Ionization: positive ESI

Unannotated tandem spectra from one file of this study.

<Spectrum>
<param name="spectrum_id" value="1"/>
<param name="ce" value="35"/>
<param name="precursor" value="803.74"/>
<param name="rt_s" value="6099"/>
<mz_values>657.20 713.61 714.52 730.53 741.78 759.08 772.84 785.92 786.72 788.55 789.27 791.30 792.08 795.24</mz_values>
<intensity_values>0.04 0.05 0.06 0.04 0.06 0.08 0.04 0.51 0.29 1.00 0.05 0.07 0.11 0.04</intensity_values>
</Spectrum>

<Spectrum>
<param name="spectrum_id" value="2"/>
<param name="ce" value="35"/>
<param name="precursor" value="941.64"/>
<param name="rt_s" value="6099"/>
<mz_values>736.59 770.99 859.84 864.45 866.09 869.88 921.73 922.94 923.94 924.60 925.64 926.29 928.63 929.43</mz_values>
<intensity_values>0.22 0.41 0.26 0.21 0.50 0.29 0.80 0.51 1.00 0.70 0.21 0.34 0.19 0.29</intensity_values>
</Spectrum>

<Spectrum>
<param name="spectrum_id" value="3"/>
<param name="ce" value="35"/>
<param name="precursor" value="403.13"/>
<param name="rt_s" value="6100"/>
<mz_values>266.47 275.38 283.25 288.20 328.40 339.25 358.16 359.70 379.77 384.30 385.16 386.09 393.13 402.96</mz_values>
<intensity_values>0.19 0.21 0.20 0.21 0.23 0.22 0.19 0.35 0.23 0.93 1.00 0.33 0.19 0.38</intensity_values>
</Spectrum>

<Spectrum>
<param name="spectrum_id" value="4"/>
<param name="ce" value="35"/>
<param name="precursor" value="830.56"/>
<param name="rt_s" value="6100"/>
<mz_values>318.28 524.21 559.16 588.42 665.59 702.99 724.24 750.01 752.07 755.44 764.33 812.77 815.40 819.14</mz_values>
<intensity_values>0.16 0.28 0.21 0.18 0.16 0.14 0.34 0.23 0.44 0.28 0.29 0.71 0.16 1.00</intensity_values>
</Spectrum>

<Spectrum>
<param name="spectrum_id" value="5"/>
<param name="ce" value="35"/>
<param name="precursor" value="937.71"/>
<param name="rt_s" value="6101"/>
<mz_values>852.00 870.56 876.86 917.18 919.98 920.74 921.58 935.48</mz_values>
<intensity_values>0.03 0.02 0.03 0.02 1.00 0.13 0.02 0.04</intensity_values>
</Spectrum>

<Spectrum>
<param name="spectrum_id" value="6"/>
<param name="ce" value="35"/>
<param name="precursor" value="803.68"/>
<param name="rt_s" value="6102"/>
<mz_values>345.24 460.46 557.46 657.51 684.65 711.79 712.86 725.46 758.76 786.03 787.86 789.05 789.86 795.01</mz_values>
<intensity_values>0.14 0.17 0.15 0.13 0.20 0.23 0.13 0.14 0.15 0.93 0.79 1.00 0.56 0.14</intensity_values>
</Spectrum>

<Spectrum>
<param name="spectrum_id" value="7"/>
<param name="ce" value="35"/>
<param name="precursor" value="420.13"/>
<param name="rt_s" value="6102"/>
<mz_values>148.84 274.70 303.90 346.33 360.12 361.19 363.13 376.12 378.99 401.41 402.41 403.11 410.88 419.76</mz_values>
<intensity_values>0.13 0.20 0.13 0.16 0.18 0.16 0.14 0.15 0.14 0.22 0.71 1.00 0.18 0.19</intensity_values>
</Spectrum>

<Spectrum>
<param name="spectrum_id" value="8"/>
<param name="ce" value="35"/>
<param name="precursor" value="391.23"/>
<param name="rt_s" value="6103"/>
<mz_values>243.00 260.80 263.04 331.24 335.06 346.40 347.08 348.71 349.92 367.87 373.27 379.47 382.15 390.92</mz_values>
<intensity_values>1.00 0.41 0.44 0.38 0.57 0.32 0.57 0.34 0.53 0.94 0.76 0.34 0.37 0.64</intensity_values>
</Spectrum>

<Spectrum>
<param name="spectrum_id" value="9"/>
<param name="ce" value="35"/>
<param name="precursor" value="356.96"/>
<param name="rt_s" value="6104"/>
<mz_values>267.36 268.12 282.34 283.91 284.93 286.05 287.02 296.09 312.95 315.46 333.05 338.13 339.14 356.63</mz_values>
<intensity_values>0.20 0.21 1.00 0.17 0.41 0.87 0.45 0.51 0.21 0.18 0.24 0.84 0.51 0.61</intensity_values>
</Spectrum>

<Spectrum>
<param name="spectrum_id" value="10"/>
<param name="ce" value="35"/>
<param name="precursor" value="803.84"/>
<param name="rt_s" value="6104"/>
<mz_values>577.40 608.41 688.54 689.47 711.75 716.18 731.08 741.46 786.22 788.36 789.17 790.02 791.85 795.79</mz_values>
<intensity_values>0.06 0.06 0.11 0.12 0.09 0.09 0.08 0.19 1.00 0.88 0.25 0.10 0.14 0.08</intensity_values>
</Spectrum>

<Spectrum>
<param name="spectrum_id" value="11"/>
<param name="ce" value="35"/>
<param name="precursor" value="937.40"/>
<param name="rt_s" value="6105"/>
<mz_values>712.70 791.26 823.44 843.86 850.37 916.98 919.83 920.73 921.66 922.52 925.61</mz_values>
<intensity_values>0.03 0.02 0.02 0.02 0.04 0.04 1.00 0.12 0.08 0.03 0.06</intensity_values>
</Spectrum>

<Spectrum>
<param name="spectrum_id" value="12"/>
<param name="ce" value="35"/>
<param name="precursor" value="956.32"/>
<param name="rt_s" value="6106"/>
<mz_values>938.65 939.77 940.41 941.72 942.69 943.69</mz_values>
<intensity_values>1.00 0.02 0.03 0.02 0.02 0.03</intensity_values>
</Spectrum>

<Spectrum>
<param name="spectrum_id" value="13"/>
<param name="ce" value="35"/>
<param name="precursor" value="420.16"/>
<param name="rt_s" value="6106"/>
<mz_values>274.92 275.92 346.06 347.78 360.07 363.08 363.97 375.22 396.80 401.59 402.60 403.25 410.95 419.93</mz_values>
<intensity_values>0.13 0.08 0.08 0.10 0.08 0.08 0.08 0.10 0.11 0.23 0.62 1.00 0.07 0.14</intensity_values>
</Spectrum>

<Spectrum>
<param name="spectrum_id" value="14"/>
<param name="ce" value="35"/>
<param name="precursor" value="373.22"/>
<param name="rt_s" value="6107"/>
<mz_values>216.21 246.11 285.54 297.07 298.82 313.11 317.42 350.01 354.91 358.13 362.79 363.78 367.51 371.11</mz_values>
<intensity_values>0.25 0.27 0.28 0.28 0.28 0.28 0.40 0.33 1.00 0.29 0.47 0.35 0.32 0.38</intensity_values>
</Spectrum>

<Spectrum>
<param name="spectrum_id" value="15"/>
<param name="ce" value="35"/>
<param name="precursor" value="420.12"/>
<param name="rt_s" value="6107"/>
<mz_values>148.92 274.60 293.03 346.13 357.64 360.04 362.81 364.09 378.91 396.67 401.34 402.77 408.19 410.81</mz_values>
<intensity_values>0.04 0.05 0.07 0.05 0.04 0.11 0.05 0.08 0.06 0.06 0.04 1.00 0.04 0.05</intensity_values>
</Spectrum>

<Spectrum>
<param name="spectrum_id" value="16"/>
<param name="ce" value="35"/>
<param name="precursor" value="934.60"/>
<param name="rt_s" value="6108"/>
<mz_values>628.38 702.90 712.71 715.04 721.55 804.88 857.86 871.76 890.71 917.07 918.31 920.62 922.38 924.30</mz_values>
<intensity_values>0.02 0.02 0.02 0.03 0.03 0.03 0.03 0.03 0.03 1.00 0.16 0.11 0.02 0.03</intensity_values>
</Spectrum>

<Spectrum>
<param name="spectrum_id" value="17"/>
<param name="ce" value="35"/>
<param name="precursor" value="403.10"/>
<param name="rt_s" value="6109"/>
<mz_values>284.18 286.07 330.06 341.90 347.22 358.07 359.08 360.15 361.95 379.81 384.14 385.34 388.33 393.60</mz_values>
<intensity_values>0.17 0.29 0.19 0.31 0.18 0.38 0.17 0.28 0.27 0.24 1.00 0.69 0.22 0.36</intensity_values>
</Spectrum>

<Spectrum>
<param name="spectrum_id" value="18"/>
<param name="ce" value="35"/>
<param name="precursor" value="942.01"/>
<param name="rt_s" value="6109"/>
<mz_values>460.32 575.58 675.02 688.63 776.39 827.57 848.57 868.34 922.18 923.12 924.54 925.95 927.80 930.20</mz_values>
<intensity_values>0.13 0.15 0.12 0.12 0.34 0.20 0.12 0.14 0.34 0.14 1.00 0.31 0.23 0.51</intensity_values>
</Spectrum>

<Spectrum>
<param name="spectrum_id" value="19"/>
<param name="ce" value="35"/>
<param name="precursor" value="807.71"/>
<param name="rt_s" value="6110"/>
<mz_values>474.42 542.46 672.50 685.24 686.08 730.24 739.05 788.02 789.97 791.70 792.83 794.47 795.14 796.55</mz_values>
<intensity_values>0.17 0.13 0.13 0.28 0.50 0.17 0.19 0.50 0.56 0.37 1.00 0.46 0.31 0.21</intensity_values>
</Spectrum>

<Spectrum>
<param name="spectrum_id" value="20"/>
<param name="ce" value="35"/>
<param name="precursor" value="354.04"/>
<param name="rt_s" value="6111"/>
<mz_values>277.94 283.25 296.01 310.05 313.10 329.89 335.28 336.17 337.21 341.66 342.68 344.90 347.43 353.77</mz_values>
<intensity_values>0.17 0.53 0.24 0.39 0.35 0.17 0.72 1.00 0.40 0.17 0.20 0.26 0.16 0.62</intensity_values>
</Spectrum>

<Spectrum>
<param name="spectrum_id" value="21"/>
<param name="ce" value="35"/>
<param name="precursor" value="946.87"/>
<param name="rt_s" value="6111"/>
<mz_values>926.37 929.26</mz_values>
<intensity_values>0.03 1.00</intensity_values>
</Spectrum>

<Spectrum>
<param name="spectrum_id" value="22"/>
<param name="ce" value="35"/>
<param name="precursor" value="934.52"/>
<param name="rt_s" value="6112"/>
<mz_values>916.93 917.72 918.59</mz_values>
<intensity_values>1.00 0.06 0.03</intensity_values>
</Spectrum>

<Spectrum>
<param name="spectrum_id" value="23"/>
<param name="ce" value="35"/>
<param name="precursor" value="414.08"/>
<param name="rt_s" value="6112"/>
<mz_values>277.19 278.18 296.14 301.16 340.23 349.15 350.16 354.14 369.99 371.01 373.02 390.95 395.17 396.05</mz_values>
<intensity_values>0.68 0.47 0.37 0.48 0.25 0.25 0.29 0.30 0.27 0.23 0.29 0.39 0.24 1.00</intensity_values>
</Spectrum>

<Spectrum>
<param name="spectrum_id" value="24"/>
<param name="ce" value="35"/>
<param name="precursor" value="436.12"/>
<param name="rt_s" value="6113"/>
<mz_values>212.11 223.95 242.01 262.16 288.01 304.06 330.28 345.99 363.56 375.30 377.22 390.00 407.80 418.34</mz_values>
<intensity_values>0.12 0.56 0.27 0.48 0.42 1.00 0.30 0.19 0.14 0.14 0.09 0.10 0.44 0.11</intensity_values>
</Spectrum>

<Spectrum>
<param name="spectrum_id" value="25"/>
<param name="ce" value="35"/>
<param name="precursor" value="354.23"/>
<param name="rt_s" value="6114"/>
<mz_values>172.93 209.11 282.00 284.95 295.28 310.01 311.11 313.04 327.03 328.74 330.80 336.16 337.14 344.69</mz_values>
<intensity_values>0.15 0.30 0.16 0.21 0.14 0.38 0.15 0.38 0.15 0.18 0.38 0.74 1.00 0.29</intensity_values>
</Spectrum>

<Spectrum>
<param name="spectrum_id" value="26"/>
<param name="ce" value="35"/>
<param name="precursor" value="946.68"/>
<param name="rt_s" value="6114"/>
<mz_values>929.11</mz_values>
<intensity_values>1.00</intensity_values>
</Spectrum>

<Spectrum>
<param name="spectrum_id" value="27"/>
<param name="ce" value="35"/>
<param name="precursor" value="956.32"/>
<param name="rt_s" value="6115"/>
<mz_values>938.68 940.42</mz_values>
<intensity_values>1.00 0.03</intensity_values>
</Spectrum>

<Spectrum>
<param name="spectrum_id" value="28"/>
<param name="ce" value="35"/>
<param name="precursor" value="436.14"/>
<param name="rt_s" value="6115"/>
<mz_values>212.02 223.89 241.96 262.04 287.99 304.20 330.07 345.90 347.07 390.00 391.80 407.08 407.85 418.36</mz_values>
<intensity_values>0.16 0.63 0.39 0.45 0.59 1.00 0.29 0.39 0.14 0.16 0.13 0.14 0.61 0.20</intensity_values>
</Spectrum>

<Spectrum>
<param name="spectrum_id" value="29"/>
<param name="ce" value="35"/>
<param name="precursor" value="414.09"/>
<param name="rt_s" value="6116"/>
<mz_values>118.82 277.12 278.11 296.28 301.23 339.90 349.15 350.25 352.02 353.98 369.77 372.90 390.75 396.26</mz_values>
<intensity_values>0.27 0.54 0.34 0.34 0.39 0.35 0.27 0.29 0.34 0.32 0.41 0.35 0.45 1.00</intensity_values>
</Spectrum>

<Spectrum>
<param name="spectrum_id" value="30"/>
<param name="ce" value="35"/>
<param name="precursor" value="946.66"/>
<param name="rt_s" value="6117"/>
<mz_values>929.13 930.50</mz_values>
<intensity_values>1.00 0.03</intensity_values>
</Spectrum>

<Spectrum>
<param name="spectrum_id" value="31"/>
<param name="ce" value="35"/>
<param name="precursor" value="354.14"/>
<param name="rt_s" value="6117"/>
<mz_values>208.88 279.60 283.11 291.63 310.00 311.03 312.91 330.19 330.90 335.62 336.36 337.11 344.00 344.85</mz_values>
<intensity_values>0.40 0.34 0.49 0.26 0.44 0.30 0.31 0.27 0.34 0.72 0.69 1.00 0.41 0.32</intensity_values>
</Spectrum>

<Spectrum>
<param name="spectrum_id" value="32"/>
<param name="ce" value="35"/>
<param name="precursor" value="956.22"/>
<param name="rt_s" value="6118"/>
<mz_values>937.31 938.57 939.46</mz_values>
<intensity_values>0.02 1.00 0.05</intensity_values>
</Spectrum>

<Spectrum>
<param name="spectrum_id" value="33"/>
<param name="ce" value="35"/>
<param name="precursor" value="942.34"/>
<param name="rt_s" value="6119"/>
<mz_values>597.37 717.02 803.48 854.81 869.66 870.73 877.46 922.09 924.64 925.26 926.25 927.10 927.95 930.17</mz_values>
<intensity_values>0.03 0.04 0.03 0.02 0.04 0.03 0.03 0.04 1.00 0.04 0.12 0.03 0.03 0.04</intensity_values>
</Spectrum>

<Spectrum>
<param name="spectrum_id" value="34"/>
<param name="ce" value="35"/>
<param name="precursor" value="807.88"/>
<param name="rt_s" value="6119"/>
<mz_values>365.75 457.17 503.68 562.78 595.50 665.51 714.96 741.01 764.75 788.23 789.54 790.46 792.69 797.06</mz_values>
<intensity_values>0.16 0.19 0.15 0.15 0.19 0.19 0.45 0.36 0.19 0.42 0.54 0.47 1.00 0.34</intensity_values>
</Spectrum>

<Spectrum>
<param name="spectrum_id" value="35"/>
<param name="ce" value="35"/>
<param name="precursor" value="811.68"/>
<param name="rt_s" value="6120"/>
<mz_values>791.80 794.18 795.04 796.70 797.95 798.63 799.55</mz_values>
<intensity_values>0.04 0.53 0.06 1.00 0.05 0.04 0.02</intensity_values>
</Spectrum>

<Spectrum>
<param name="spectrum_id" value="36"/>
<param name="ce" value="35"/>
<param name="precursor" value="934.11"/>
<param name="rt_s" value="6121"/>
<mz_values>479.28 485.31 603.03 658.20 772.03 814.22 842.97 848.45 854.25 866.82 870.30 878.39 916.65 917.64</mz_values>
<intensity_values>0.04 0.06 0.03 0.05 0.06 0.05 0.04 0.06 0.04 0.11 0.04 0.04 1.00 0.10</intensity_values>
</Spectrum>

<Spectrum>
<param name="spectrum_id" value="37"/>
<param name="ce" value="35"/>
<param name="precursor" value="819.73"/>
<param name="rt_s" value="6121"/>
<mz_values>704.00 738.52 742.63 746.59 752.03 762.65 802.12 803.51 804.60 805.53 806.99 807.74</mz_values>
<intensity_values>0.02 0.02 0.02 0.02 0.03 0.03 0.14 0.05 1.00 0.06 0.09 0.03</intensity_values>
</Spectrum>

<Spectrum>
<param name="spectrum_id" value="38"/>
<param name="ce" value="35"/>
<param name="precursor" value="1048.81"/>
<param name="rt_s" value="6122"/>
<mz_values>569.31 635.41 788.67 820.28 905.58 907.28 921.84 931.58 967.07 968.81 972.42 992.20 1031.62 1036.53</mz_values>
<intensity_values>0.19 0.23 0.32 0.22 0.28 0.26 0.34 0.32 0.49 0.24 0.87 0.21 1.00 0.46</intensity_values>
</Spectrum>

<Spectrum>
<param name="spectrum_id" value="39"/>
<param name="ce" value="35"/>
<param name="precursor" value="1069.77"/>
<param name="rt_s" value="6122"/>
<mz_values>661.56 708.33 764.49 863.52 864.46 873.48 904.15 921.99 926.82 932.49 989.24 997.51 1052.93 1054.92</mz_values>
<intensity_values>0.19 0.14 0.23 0.15 0.17 0.39 0.18 0.13 0.15 0.20 0.50 0.63 1.00 0.23</intensity_values>
</Spectrum>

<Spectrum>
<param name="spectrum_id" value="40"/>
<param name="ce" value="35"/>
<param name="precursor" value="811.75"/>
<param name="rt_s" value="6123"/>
<mz_values>748.55 791.74 794.16 795.41 796.65 797.74 799.60</mz_values>
<intensity_values>0.03 0.04 0.31 0.03 1.00 0.07 0.03</intensity_values>
</Spectrum>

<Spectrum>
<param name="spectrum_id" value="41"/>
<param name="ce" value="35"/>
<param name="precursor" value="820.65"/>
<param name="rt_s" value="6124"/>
<mz_values>525.73 590.16 604.95 605.88 705.49 721.74 744.69 747.97 776.28 802.50 803.19 805.09 805.88 806.99</mz_values>
<intensity_values>0.05 0.06 0.05 0.06 0.07 0.05 0.08 0.06 0.08 0.23 0.27 1.00 0.15 0.16</intensity_values>
</Spectrum>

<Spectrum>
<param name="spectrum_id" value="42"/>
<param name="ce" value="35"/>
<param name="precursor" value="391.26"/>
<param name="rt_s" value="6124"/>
<mz_values>224.99 233.01 263.22 330.90 333.22 335.12 347.10 349.83 365.91 367.93 372.85 373.62 381.52 390.90</mz_values>
<intensity_values>0.28 0.20 0.37 0.47 0.34 0.26 0.58 0.41 0.21 0.63 0.27 0.49 0.61 1.00</intensity_values>
</Spectrum>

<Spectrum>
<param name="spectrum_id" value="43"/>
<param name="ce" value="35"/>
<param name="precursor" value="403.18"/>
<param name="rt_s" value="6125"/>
<mz_values>265.23 283.16 328.85 334.70 347.19 357.80 358.89 361.74 376.95 384.36 385.17 385.91 388.04 397.23</mz_values>
<intensity_values>0.34 1.00 0.86 0.28 0.27 0.55 0.32 0.39 0.31 0.80 0.79 0.45 0.37 0.34</intensity_values>
</Spectrum>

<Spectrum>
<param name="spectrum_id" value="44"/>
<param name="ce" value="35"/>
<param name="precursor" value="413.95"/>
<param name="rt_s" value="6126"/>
<mz_values>118.73 277.12 301.04 340.11 349.12 350.24 354.06 355.24 385.95 390.23 390.92 395.29 396.19 413.88</mz_values>
<intensity_values>0.28 1.00 0.43 0.29 0.22 0.21 0.29 0.21 0.20 0.31 0.39 0.35 0.99 0.34</intensity_values>
</Spectrum>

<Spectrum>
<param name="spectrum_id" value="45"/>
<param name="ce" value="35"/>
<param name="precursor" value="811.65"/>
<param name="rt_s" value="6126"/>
<mz_values>742.51 791.66 794.22 795.64 796.66 798.36 799.17</mz_values>
<intensity_values>0.04 0.02 0.32 0.06 1.00 0.06 0.03</intensity_values>
</Spectrum>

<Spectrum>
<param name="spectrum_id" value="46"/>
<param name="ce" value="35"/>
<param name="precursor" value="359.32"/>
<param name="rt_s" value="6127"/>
<mz_values>272.01 286.98 288.11 288.99 298.97 302.81 315.40 317.07 331.22 335.87 340.48 341.31 342.21 358.97</mz_values>
<intensity_values>0.10 0.11 0.11 0.31 1.00 0.16 0.13 0.32 0.11 0.18 0.10 0.25 0.19 0.32</intensity_values>
</Spectrum>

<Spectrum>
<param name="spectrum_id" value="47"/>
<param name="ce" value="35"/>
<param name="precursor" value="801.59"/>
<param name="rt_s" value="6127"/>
<mz_values>614.75 708.43 709.17 712.19 730.55 738.63 743.26 760.13 783.48 784.17 785.71 786.35 788.84 789.70</mz_values>
<intensity_values>0.20 0.21 0.12 0.38 0.29 0.21 0.14 0.15 0.49 0.49 0.99 1.00 0.58 0.26</intensity_values>
</Spectrum>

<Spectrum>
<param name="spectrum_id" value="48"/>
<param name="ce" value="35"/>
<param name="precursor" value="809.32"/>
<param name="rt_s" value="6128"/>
<mz_values>609.31 641.17 696.42 717.11 734.64 737.01 748.44 750.46 777.78 794.31 795.15 796.21 797.66 806.27</mz_values>
<intensity_values>0.07 0.05 0.06 0.11 0.09 0.11 0.10 0.10 0.05 1.00 0.09 0.15 0.08 0.09</intensity_values>
</Spectrum>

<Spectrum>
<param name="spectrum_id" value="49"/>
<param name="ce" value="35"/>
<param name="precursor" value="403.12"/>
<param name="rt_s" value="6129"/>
<mz_values>275.07 283.10 286.22 288.07 330.03 339.39 342.25 358.05 374.55 384.24 385.26 393.28 394.35 402.76</mz_values>
<intensity_values>0.35 0.52 0.24 0.23 0.24 0.23 0.43 0.35 0.22 0.82 1.00 0.31 0.27 0.58</intensity_values>
</Spectrum>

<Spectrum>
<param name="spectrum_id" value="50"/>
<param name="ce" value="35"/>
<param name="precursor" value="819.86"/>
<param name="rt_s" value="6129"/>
<mz_values>802.36 804.09 804.79 806.32</mz_values>
<intensity_values>0.26 0.19 1.00 0.03</intensity_values>
</Spectrum>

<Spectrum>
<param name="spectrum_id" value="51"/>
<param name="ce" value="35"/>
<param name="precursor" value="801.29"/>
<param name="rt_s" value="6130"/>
<mz_values>508.53 614.92 637.55 663.20 691.58 693.76 721.83 729.39 782.78 783.68 785.41 786.36 788.20 790.41</mz_values>
<intensity_values>0.07 0.07 0.11 0.07 0.08 0.08 0.23 0.15 0.18 0.93 0.17 1.00 0.07 0.18</intensity_values>
</Spectrum>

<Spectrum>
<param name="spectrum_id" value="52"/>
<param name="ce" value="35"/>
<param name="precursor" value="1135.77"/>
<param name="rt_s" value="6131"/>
<mz_values>812.83 862.69 905.91 911.65 926.17 979.86 1054.76 1060.47 1117.14 1117.74 1118.97 1119.82 1120.74 1122.51</mz_values>
<intensity_values>0.35 0.35 0.29 0.33 0.37 0.41 0.44 0.48 0.31 0.64 1.00 0.44 0.29 0.37</intensity_values>
</Spectrum>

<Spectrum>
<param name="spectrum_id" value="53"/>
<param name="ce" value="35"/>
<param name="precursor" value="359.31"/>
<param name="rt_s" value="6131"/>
<mz_values>249.91 288.16 288.90 295.18 298.97 300.86 303.40 315.23 316.05 317.05 330.88 332.43 335.82 341.02</mz_values>
<intensity_values>0.10 0.14 0.10 0.12 1.00 0.13 0.10 0.31 0.11 0.25 0.10 0.12 0.27 0.64</intensity_values>
</Spectrum>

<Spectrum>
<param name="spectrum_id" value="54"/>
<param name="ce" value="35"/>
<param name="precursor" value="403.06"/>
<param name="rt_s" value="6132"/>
<mz_values>227.90 262.22 265.16 271.48 282.98 286.05 342.12 358.15 359.00 359.99 360.92 384.22 385.26 386.71</mz_values>
<intensity_values>0.15 0.16 0.23 0.18 0.31 0.18 0.37 0.17 0.20 0.15 0.16 1.00 0.50 0.17</intensity_values>
</Spectrum>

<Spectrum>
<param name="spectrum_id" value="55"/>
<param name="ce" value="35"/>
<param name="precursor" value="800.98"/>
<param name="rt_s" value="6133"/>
<mz_values>438.89 590.06 607.41 618.63 651.53 654.11 707.50 732.52 737.25 782.78 783.56 784.86 786.00 796.84</mz_values>
<intensity_values>0.22 0.09 0.15 0.14 0.13 0.14 0.12 0.09 0.10 0.33 1.00 0.24 0.65 0.12</intensity_values>
</Spectrum>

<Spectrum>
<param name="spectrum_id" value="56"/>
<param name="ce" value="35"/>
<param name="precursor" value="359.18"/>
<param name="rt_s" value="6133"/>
<mz_values>205.07 289.01 291.64 298.84 300.98 303.36 314.78 317.00 332.83 335.86 340.21 341.17 347.50 353.69</mz_values>
<intensity_values>0.18 0.37 0.17 0.98 0.21 0.18 0.38 0.22 0.25 0.47 0.24 1.00 0.22 0.34</intensity_values>
</Spectrum>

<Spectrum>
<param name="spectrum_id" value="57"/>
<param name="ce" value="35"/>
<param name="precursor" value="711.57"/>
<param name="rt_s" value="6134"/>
<mz_values>523.86 600.37 638.46 642.38 647.61 650.75 666.73 690.97 693.38 694.37 695.47 697.85 700.26 702.04</mz_values>
<intensity_values>0.06 0.06 0.06 0.07 0.06 0.08 0.07 0.15 0.16 0.09 0.32 1.00 0.08 0.14</intensity_values>
</Spectrum>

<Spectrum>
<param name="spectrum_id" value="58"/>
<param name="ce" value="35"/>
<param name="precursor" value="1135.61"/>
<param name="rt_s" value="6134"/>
<mz_values>812.68 932.75 978.62 980.06 991.26 1011.50 1047.51 1048.53 1056.02 1061.09 1070.21 1073.02 1118.99 1121.46</mz_values>
<intensity_values>0.17 0.17 0.54 0.23 0.19 0.25 0.17 0.17 0.18 0.21 0.19 0.55 1.00 0.24</intensity_values>
</Spectrum>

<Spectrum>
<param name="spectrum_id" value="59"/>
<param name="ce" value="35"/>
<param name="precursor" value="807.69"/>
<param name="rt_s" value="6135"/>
<mz_values>732.39 787.44 788.32 790.05 791.04 792.14 792.76 794.22 795.02 795.77</mz_values>
<intensity_values>0.02 0.02 0.12 0.66 0.05 0.36 1.00 0.04 0.03 0.03</intensity_values>
</Spectrum>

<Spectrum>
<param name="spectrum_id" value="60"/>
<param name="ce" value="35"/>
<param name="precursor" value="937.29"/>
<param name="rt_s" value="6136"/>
<mz_values>916.87 919.59 920.61 921.40</mz_values>
<intensity_values>0.03 1.00 0.03 0.02</intensity_values>
</Spectrum>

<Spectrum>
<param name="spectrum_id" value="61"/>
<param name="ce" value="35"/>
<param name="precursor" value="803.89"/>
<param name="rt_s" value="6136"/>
<mz_values>490.36 628.30 658.91 664.49 670.86 694.85 724.31 733.58 785.95 786.88 788.70 789.80 791.00 791.99</mz_values>
<intensity_values>0.03 0.06 0.03 0.03 0.04 0.03 0.03 0.08 0.73 0.10 1.00 0.18 0.12 0.04</intensity_values>
</Spectrum>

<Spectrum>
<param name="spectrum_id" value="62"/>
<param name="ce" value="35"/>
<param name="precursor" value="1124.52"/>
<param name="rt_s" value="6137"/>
<mz_values>860.96 910.19 911.03 938.17 961.53 978.64 981.58 1006.48 1054.39 1057.29 1062.08 1107.33 1108.72 1110.92</mz_values>
<intensity_values>0.40 0.57 0.44 0.38 0.67 0.34 0.35 0.38 0.34 0.64 0.83 1.00 0.67 0.47</intensity_values>
</Spectrum>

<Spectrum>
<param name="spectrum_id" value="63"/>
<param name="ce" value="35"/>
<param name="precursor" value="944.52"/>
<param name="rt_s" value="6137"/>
<mz_values>926.43 927.53 928.88</mz_values>
<intensity_values>1.00 0.04 0.05</intensity_values>
</Spectrum>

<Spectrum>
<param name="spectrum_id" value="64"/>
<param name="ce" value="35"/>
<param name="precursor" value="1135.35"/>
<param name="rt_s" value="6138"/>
<mz_values>654.12 931.44 942.91 971.84 973.02 980.01 1044.88 1061.75 1072.51 1074.70 1115.60 1118.29 1119.22 1126.94</mz_values>
<intensity_values>0.30 0.35 0.42 0.36 0.73 0.51 0.34 0.41 0.29 0.59 1.00 0.33 0.62 0.33</intensity_values>
</Spectrum>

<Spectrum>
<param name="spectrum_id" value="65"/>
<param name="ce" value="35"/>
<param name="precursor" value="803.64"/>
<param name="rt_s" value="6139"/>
<mz_values>482.06 496.43 546.73 607.02 670.59 676.54 677.27 731.67 732.35 783.97 785.98 788.47 790.64 793.86</mz_values>
<intensity_values>0.03 0.03 0.03 0.05 0.07 0.04 0.03 0.03 0.06 0.08 0.38 1.00 0.06 0.08</intensity_values>
</Spectrum>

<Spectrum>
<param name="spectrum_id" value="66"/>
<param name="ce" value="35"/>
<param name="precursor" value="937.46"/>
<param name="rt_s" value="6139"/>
<mz_values>919.82 921.65</mz_values>
<intensity_values>1.00 0.02</intensity_values>
</Spectrum>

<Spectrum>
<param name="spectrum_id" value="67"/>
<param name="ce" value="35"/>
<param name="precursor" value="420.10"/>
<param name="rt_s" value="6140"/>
<mz_values>274.45 283.19 329.78 345.80 347.17 348.03 356.12 359.79 360.84 363.98 376.02 396.67 401.69 402.81</mz_values>
<intensity_values>0.05 0.04 0.04 0.03 0.03 0.05 0.03 0.06 0.04 0.04 0.04 0.03 0.10 1.00</intensity_values>
</Spectrum>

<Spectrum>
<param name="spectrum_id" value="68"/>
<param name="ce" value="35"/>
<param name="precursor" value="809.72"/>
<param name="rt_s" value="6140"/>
<mz_values>791.87 793.44 794.27 796.24</mz_values>
<intensity_values>0.31 0.03 1.00 0.04</intensity_values>
</Spectrum>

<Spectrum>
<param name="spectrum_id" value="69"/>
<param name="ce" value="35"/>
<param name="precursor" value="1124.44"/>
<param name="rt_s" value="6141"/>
<mz_values>664.40 878.74 890.14 924.61 937.73 972.02 978.41 979.96 1033.98 1038.42 1049.10 1050.42 1061.18 1107.47</mz_values>
<intensity_values>0.26 0.31 0.30 0.47 0.36 0.31 1.00 0.30 0.30 0.41 0.34 0.36 0.45 0.32</intensity_values>
</Spectrum>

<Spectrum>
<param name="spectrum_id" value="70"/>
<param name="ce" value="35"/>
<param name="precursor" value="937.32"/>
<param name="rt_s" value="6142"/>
<mz_values>919.24 919.85</mz_values>
<intensity_values>0.06 1.00</intensity_values>
</Spectrum>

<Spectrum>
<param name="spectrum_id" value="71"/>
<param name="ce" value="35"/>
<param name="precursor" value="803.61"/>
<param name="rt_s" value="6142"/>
<mz_values>542.23 560.89 581.45 711.79 728.50 734.51 784.78 785.87 786.71 788.51 790.87 793.61 794.61 798.02</mz_values>
<intensity_values>0.12 0.12 0.10 0.06 0.05 0.10 0.15 0.96 0.13 1.00 0.08 0.08 0.05 0.05</intensity_values>
</Spectrum>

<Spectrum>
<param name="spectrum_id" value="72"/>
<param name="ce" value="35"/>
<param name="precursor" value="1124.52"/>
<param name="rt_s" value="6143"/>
<mz_values>813.14 878.53 937.11 943.05 967.04 972.22 973.17 978.47 980.12 1037.52 1040.05 1105.88 1109.77 1111.76</mz_values>
<intensity_values>0.75 0.56 0.48 0.53 0.46 0.58 0.48 1.00 0.63 0.45 0.40 0.44 0.41 0.45</intensity_values>
</Spectrum>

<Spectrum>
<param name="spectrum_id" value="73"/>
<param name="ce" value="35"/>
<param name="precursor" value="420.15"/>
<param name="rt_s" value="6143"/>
<mz_values>274.84 283.10 345.76 359.77 376.22 377.83 379.09 396.86 400.98 402.30 402.95 410.72</mz_values>
<intensity_values>0.03 0.04 0.03 0.05 0.03 0.02 0.02 0.03 0.02 0.15 1.00 0.03</intensity_values>
</Spectrum>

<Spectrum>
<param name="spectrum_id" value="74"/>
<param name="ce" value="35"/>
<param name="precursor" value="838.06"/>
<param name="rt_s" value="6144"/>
<mz_values>610.96 686.00 702.55 725.05 770.62 774.92 818.02 819.42 820.65 821.69 822.35 824.41 825.74 829.34</mz_values>
<intensity_values>0.19 0.18 0.20 0.37 0.18 0.22 0.32 0.51 0.58 0.52 1.00 0.21 0.23 0.26</intensity_values>
</Spectrum>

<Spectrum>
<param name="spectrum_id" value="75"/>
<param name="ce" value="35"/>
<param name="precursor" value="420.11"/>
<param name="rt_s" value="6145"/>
<mz_values>274.07 274.89 291.48 292.90 345.65 359.46 360.35 362.89 376.18 377.11 401.56 402.17 403.10 410.60</mz_values>
<intensity_values>0.07 0.13 0.09 0.13 0.14 0.22 0.09 0.09 0.10 0.09 0.19 0.32 1.00 0.14</intensity_values>
</Spectrum>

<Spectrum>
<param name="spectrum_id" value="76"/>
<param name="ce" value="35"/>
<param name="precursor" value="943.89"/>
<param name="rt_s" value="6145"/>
<mz_values>721.72 796.60 812.61 851.69 867.77 899.57 924.22 925.67 926.30 927.10 928.25 930.45 932.12 934.45</mz_values>
<intensity_values>0.10 0.06 0.09 0.08 0.11 0.08 0.10 0.45 1.00 0.14 0.14 0.14 0.37 0.09</intensity_values>
</Spectrum>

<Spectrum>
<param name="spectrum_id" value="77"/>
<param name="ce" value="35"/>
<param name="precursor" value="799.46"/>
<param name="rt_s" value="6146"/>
<mz_values>561.29 587.93 619.67 684.76 725.50 727.73 755.70 778.70 780.04 781.50 782.60 784.14 785.77 786.60</mz_values>
<intensity_values>0.05 0.04 0.03 0.04 0.04 0.03 0.03 0.04 0.05 0.32 0.05 1.00 0.03 0.07</intensity_values>
</Spectrum>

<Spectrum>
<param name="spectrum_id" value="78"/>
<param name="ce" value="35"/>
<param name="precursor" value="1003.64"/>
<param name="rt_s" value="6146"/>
<mz_values>527.37 688.61 713.92 769.59 801.26 806.13 809.60 919.56 983.98 986.23 986.89 987.81 989.74 991.85</mz_values>
<intensity_values>0.29 0.48 0.39 0.47 0.22 0.48 0.20 0.61 0.26 0.42 1.00 0.55 0.60 0.24</intensity_values>
</Spectrum>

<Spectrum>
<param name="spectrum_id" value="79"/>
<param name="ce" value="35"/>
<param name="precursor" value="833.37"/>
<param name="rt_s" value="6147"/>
<mz_values>491.18 665.59 671.81 675.86 680.07 720.02 763.19 813.71 814.68 815.51 816.53 820.52 821.25 823.99</mz_values>
<intensity_values>0.27 0.23 0.41 0.50 0.38 0.33 0.42 0.31 0.26 1.00 0.33 0.54 0.32 0.24</intensity_values>
</Spectrum>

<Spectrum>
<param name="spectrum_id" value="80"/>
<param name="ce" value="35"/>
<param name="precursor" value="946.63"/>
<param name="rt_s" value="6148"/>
<mz_values>928.85 929.93 930.71 931.65 932.68</mz_values>
<intensity_values>1.00 0.03 0.05 0.03 0.02</intensity_values>
</Spectrum>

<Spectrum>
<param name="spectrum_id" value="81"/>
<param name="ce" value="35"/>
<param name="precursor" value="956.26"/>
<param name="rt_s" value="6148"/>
<mz_values>841.36 842.23 936.30 938.24 939.24 940.05 941.43 942.50 943.47</mz_values>
<intensity_values>0.05 0.02 0.03 1.00 0.05 0.06 0.04 0.09 0.08</intensity_values>
</Spectrum>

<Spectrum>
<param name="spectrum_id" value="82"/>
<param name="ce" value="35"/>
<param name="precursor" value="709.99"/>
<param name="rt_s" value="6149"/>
<mz_values>550.13 561.04 570.67 596.57 622.58 635.03 641.35 666.50 668.03 691.48 692.45 693.58 694.61 696.76</mz_values>
<intensity_values>0.20 0.18 0.27 0.18 0.19 0.17 0.21 0.23 0.43 0.35 0.53 1.00 0.91 0.40</intensity_values>
</Spectrum>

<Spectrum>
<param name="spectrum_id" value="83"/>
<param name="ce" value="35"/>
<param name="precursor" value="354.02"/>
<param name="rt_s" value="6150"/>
<mz_values>269.16 283.10 292.96 293.98 296.16 297.30 309.92 313.03 330.78 335.21 336.24 337.10 344.78 351.77</mz_values>
<intensity_values>0.19 0.83 0.24 0.19 0.18 0.21 0.44 0.71 0.59 1.00 0.93 0.23 0.27 0.26</intensity_values>
</Spectrum>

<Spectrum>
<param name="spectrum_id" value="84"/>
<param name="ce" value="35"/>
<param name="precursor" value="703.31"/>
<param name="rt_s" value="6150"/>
<mz_values>236.31 457.30 463.00 500.45 585.31 587.08 590.63 622.36 684.74 685.46 686.61 687.60 694.22 695.43</mz_values>
<intensity_values>0.35 0.33 0.49 0.96 0.40 0.41 0.41 0.44 1.00 0.50 0.67 0.34 0.53 0.39</intensity_values>
</Spectrum>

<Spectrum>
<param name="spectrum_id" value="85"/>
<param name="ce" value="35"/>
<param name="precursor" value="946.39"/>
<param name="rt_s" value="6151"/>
<mz_values>928.02 928.64 931.17 932.85 933.53</mz_values>
<intensity_values>0.05 1.00 0.07 0.04 0.02</intensity_values>
</Spectrum>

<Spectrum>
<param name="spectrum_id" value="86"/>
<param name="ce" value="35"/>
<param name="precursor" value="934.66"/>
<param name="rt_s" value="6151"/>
<mz_values>636.45 674.21 688.64 800.99 812.81 820.24 872.56 890.87 915.83 916.69 918.71 919.73 922.33 923.45</mz_values>
<intensity_values>0.08 0.12 0.08 0.10 0.08 0.08 0.08 0.14 0.30 1.00 0.30 0.09 0.11 0.14</intensity_values>
</Spectrum>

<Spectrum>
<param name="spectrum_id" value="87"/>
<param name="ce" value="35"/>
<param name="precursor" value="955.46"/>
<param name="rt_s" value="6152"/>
<mz_values>579.78 601.88 813.53 841.21 872.70 879.91 890.24 893.15 936.76 937.59 938.68 940.52 941.76 942.83</mz_values>
<intensity_values>0.07 0.16 0.09 0.13 0.18 0.13 0.09 0.12 0.21 1.00 0.31 0.33 0.48 0.16</intensity_values>
</Spectrum>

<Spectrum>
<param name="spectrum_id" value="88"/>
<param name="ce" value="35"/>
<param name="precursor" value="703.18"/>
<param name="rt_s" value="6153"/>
<mz_values>429.20 535.48 574.19 583.92 589.75 593.02 597.65 636.21 683.51 685.36 686.39 687.27 692.01 693.26</mz_values>
<intensity_values>0.16 0.18 0.18 0.30 0.20 0.16 0.18 0.20 0.33 0.55 0.41 1.00 0.22 0.49</intensity_values>
</Spectrum>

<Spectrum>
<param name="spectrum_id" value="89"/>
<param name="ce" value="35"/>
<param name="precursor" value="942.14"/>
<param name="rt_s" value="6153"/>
<mz_values>563.52 705.21 812.56 827.61 867.90 878.00 879.05 879.70 923.87 924.66 926.85 928.39 929.52 930.71</mz_values>
<intensity_values>0.03 0.03 0.03 0.04 0.06 0.04 0.05 0.06 0.37 1.00 0.08 0.11 0.09 0.04</intensity_values>
</Spectrum>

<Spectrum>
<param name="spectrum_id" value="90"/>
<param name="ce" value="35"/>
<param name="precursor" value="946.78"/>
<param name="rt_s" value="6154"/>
<mz_values>929.17 930.41 932.18 933.45</mz_values>
<intensity_values>1.00 0.05 0.02 0.03</intensity_values>
</Spectrum>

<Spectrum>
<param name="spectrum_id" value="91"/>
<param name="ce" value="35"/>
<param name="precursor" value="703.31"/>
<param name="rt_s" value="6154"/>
<mz_values>406.73 456.51 473.82 622.94 626.53 658.92 684.56 685.77 688.60 691.42 692.16 692.97 693.77 694.63</mz_values>
<intensity_values>0.32 0.31 0.24 0.23 0.26 0.41 0.26 1.00 0.26 0.49 0.31 0.49 0.30 0.71</intensity_values>
</Spectrum>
